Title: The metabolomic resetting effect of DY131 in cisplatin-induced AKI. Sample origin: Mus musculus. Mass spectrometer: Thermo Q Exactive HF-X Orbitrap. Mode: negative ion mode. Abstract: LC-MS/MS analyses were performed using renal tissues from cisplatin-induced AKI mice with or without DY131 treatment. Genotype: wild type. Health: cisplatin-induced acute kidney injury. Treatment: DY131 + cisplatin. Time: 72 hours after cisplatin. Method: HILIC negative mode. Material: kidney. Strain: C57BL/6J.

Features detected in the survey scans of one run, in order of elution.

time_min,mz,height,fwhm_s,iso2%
4.54,496.268,1.8e5,4,-
4.54,619.288,1.6e5,4,-
4.54,260.077,1.5e5,8,-
4.54,86.006,7.3e4,11,-
4.54,362.049,2.1e4,7,-
4.54,445.057,1.5e4,5,-
4.55,140.034,7.9e4,11,-
4.55,95.024,7.6e4,12,-
4.55,308.077,4.9e4,9,-
4.55,150.055,3.6e4,23,-
4.55,193.008,2.0e4,19,-
4.57,597.304,2.3e5,4,-
4.57,207.050,1.3e4,21,-
4.58,258.056,9.4e4,4,-
4.58,132.867,6.1e4,23,-
4.58,134.864,3.8e4,18,-
4.58,268.077,3.4e4,5,-
4.58,235.973,2.6e4,19,-
4.58,239.077,1.7e4,10,-
4.58,325.184,1.6e4,7,-
4.58,248.973,1.0e4,9,-
4.60,203.022,5.8e4,11,-
4.60,160.910,2.5e4,28,-
4.60,158.081,2.5e4,16,-
4.60,363.166,2.3e4,9,-
4.60,374.991,2.0e4,7,-
4.62,571.287,2.2e5,4,-
4.62,282.251,4.1e4,36,-
4.62,220.995,2.5e4,9,-
4.62,219.976,2.0e4,11,-
4.62,247.013,1.1e4,6,-
4.63,183.015,6.1e4,5,-
4.63,222.098,5.8e4,5,-
4.63,202.025,4.5e4,9,-
4.63,285.094,2.2e4,6,-
4.63,261.007,1.8e4,6,-
4.65,87.019,2.6e5,7,-
4.65,215.032,3.4e4,9,-
4.65,92.024,3.1e4,59,-
4.65,299.005,1.9e4,9,-
4.65,192.958,1.5e4,9,-
4.68,643.317,2.4e4,7,-
4.68,621.335,2.3e4,6,-
4.69,236.971,1.5e4,19,-
4.71,160.060,1.2e5,5,-
4.71,322.060,9.1e4,4,-
4.71,131.034,5.3e4,14,-
4.73,147.945,4.9e4,10,-
4.73,324.094,4.3e4,6,-
4.73,176.987,3.8e4,14,-
4.73,284.267,2.6e4,23,-
4.73,619.318,2.0e4,4,-
4.74,183.015,8.9e4,5,-
4.74,451.090,6.2e4,9,-
4.74,179.037,5.5e4,36,-
4.76,328.980,1.6e5,4,-
4.76,78.958,1.3e5,4,-
4.76,469.099,1.2e5,4,-
4.76,95.951,1.0e5,4,-
4.76,191.019,8.4e4,4,-
4.76,185.056,8.4e4,6,-
4.76,256.235,8.3e4,71,-
4.76,253.217,6.6e4,47,-
4.76,173.985,4.7e4,6,-
4.76,311.169,3.7e4,26,-
4.76,172.060,3.2e4,8,-
4.76,237.973,3.1e4,4,-
4.76,310.985,3.0e4,4,-
4.77,150.041,2.3e5,4,-
4.77,161.045,1.1e5,91,-
4.77,120.037,1.0e5,19,-
4.77,186.076,8.1e4,8,-
4.77,100.003,3.4e4,17,-
4.80,166.050,5.0e4,23,-
4.80,86.024,4.0e4,10,-
4.82,212.090,2.0e5,5,-
4.82,288.076,1.6e5,6,-
4.82,129.678,8.1e4,5,-
4.82,367.300,7.4e4,4,-
4.82,309.203,6.0e4,4,-
4.82,145.049,3.4e4,19,-
4.83,327.191,1.5e5,4,-
4.83,198.089,7.4e4,5,-
4.83,109.051,6.5e4,7,-
4.83,159.029,2.7e4,12,-
4.85,208.118,2.3e5,5,-
4.85,112.998,6.1e4,5,-
4.85,252.145,5.9e4,4,-
4.85,238.129,4.7e4,4,-
4.86,205.118,5.9e4,4,-
4.86,158.909,5.3e4,24,-
4.86,185.081,2.9e4,19,-
4.88,138.018,1.0e5,73,-
4.88,126.030,5.9e4,37,-
4.88,148.039,5.6e4,11,-
4.89,316.116,6.5e4,5,-
4.89,96.008,5.2e4,27,-
4.89,78.958,4.8e4,4,-
4.89,172.060,4.6e4,11,-
4.91,131.993,2.6e5,9,-
4.91,120.011,2.1e5,8,-
4.91,113.023,8.3e4,7,-
4.91,190.995,6.1e4,7,-
4.91,105.978,5.7e4,6,-
4.91,150.055,4.1e4,16,-
4.91,250.963,3.9e4,4,-
4.91,145.006,3.1e4,6,-
4.91,199.169,2.8e4,24,-
4.92,109.039,5.7e4,10,-
4.92,327.181,4.5e4,12,-
4.94,283.078,6.7e4,4,-
4.94,173.986,1.8e4,6,-
4.95,304.097,1.5e5,5,-
4.95,220.995,4.6e4,20,-
4.95,367.105,3.2e4,5,-
4.95,219.977,2.9e4,19,-
4.95,469.100,1.7e4,13,-
4.97,139.025,8.9e4,6,-
4.97,230.102,5.9e4,10,-
4.97,132.867,4.4e4,18,-
4.97,311.077,4.3e4,19,-
4.97,314.064,3.9e4,8,-
4.97,293.176,2.0e4,19,-
4.97,451.089,1.8e4,10,-
4.98,341.083,8.4e4,16,-
4.98,359.149,2.2e4,4,-
5.00,112.998,8.2e4,11,-
5.00,109.051,5.7e4,9,-
5.00,206.154,4.6e4,24,-
5.00,134.864,3.0e4,17,-
5.01,156.990,1.7e5,48,-
5.01,226.083,7.8e4,8,-
5.01,295.227,2.8e4,7,-
5.01,163.017,1.7e4,7,-
5.01,318.051,1.6e4,7,-
5.03,244.043,9.3e4,4,-
5.03,127.896,4.8e4,21,-
5.03,227.201,2.6e4,18,-
5.03,236.971,2.2e4,18,-
5.03,241.217,2.0e4,17,-
5.03,446.065,1.8e4,8,-
5.05,125.899,1.3e5,21,-
5.05,147.945,6.1e4,8,-
5.05,192.958,2.3e4,11,-
5.05,169.061,1.7e4,5,-
5.06,299.073,1.3e5,8,-
5.06,174.076,6.0e4,5,-
5.06,250.144,1.9e4,13,-
5.06,370.135,1.6e4,5,-
5.08,142.050,1.4e5,7,-
5.08,223.056,6.6e4,8,-
5.08,74.024,6.3e4,9,-
5.08,209.066,1.6e4,9,-
5.09,234.975,4.3e4,44,-
5.11,254.015,5.1e4,16,-
5.11,374.991,3.1e4,13,-
5.12,218.006,1.4e5,18,-
5.12,272.062,1.1e5,11,-
5.12,178.050,5.7e4,31,-
5.12,154.036,5.4e4,14,-
5.12,245.043,5.0e4,12,-
5.12,135.044,4.0e4,10,-
5.12,226.996,2.6e4,15,-
5.12,91.029,2.5e4,13,-
5.14,139.025,8.3e4,5,-
5.14,269.212,2.0e4,17,-
5.15,146.965,1.9e5,15,-
5.15,102.018,1.8e5,8,-
5.15,230.046,3.6e4,4,-
5.15,186.112,1.8e4,11,-
5.17,306.033,8.3e4,7,-
5.17,244.066,5.4e4,6,-
5.17,212.067,2.6e4,7,-
5.19,219.007,3.1e4,18,-
5.20,88.003,2.1e5,17,-
5.20,369.121,9.9e4,4,-
5.20,174.991,9.5e4,22,-
5.20,129.055,8.8e4,42,-
5.20,127.014,7.0e4,62,-
5.20,245.993,4.7e4,5,-
5.22,158.045,2.6e5,28,-
5.22,144.029,2.0e5,6,-
5.22,122.975,1.3e5,32,-
5.22,328.106,1.2e5,5,-
5.22,122.023,9.7e4,76,-
5.22,309.170,6.2e4,4,-
5.22,303.232,3.7e4,22,-
5.22,82.953,3.2e4,4,-
5.22,276.018,2.8e4,6,-
5.22,229.082,2.0e4,7,-
5.23,160.060,2.7e5,5,-
5.23,191.019,4.7e4,5,-
5.23,302.073,3.6e4,4,-
5.25,188.055,3.6e4,5,-
5.28,999.110,1.7e5,4,-
5.28,282.252,5.9e4,26,-
5.29,106.980,2.5e5,5,-
5.29,81.952,2.0e5,5,-
5.29,876.091,1.2e5,4,-
5.29,346.990,6.8e4,5,-
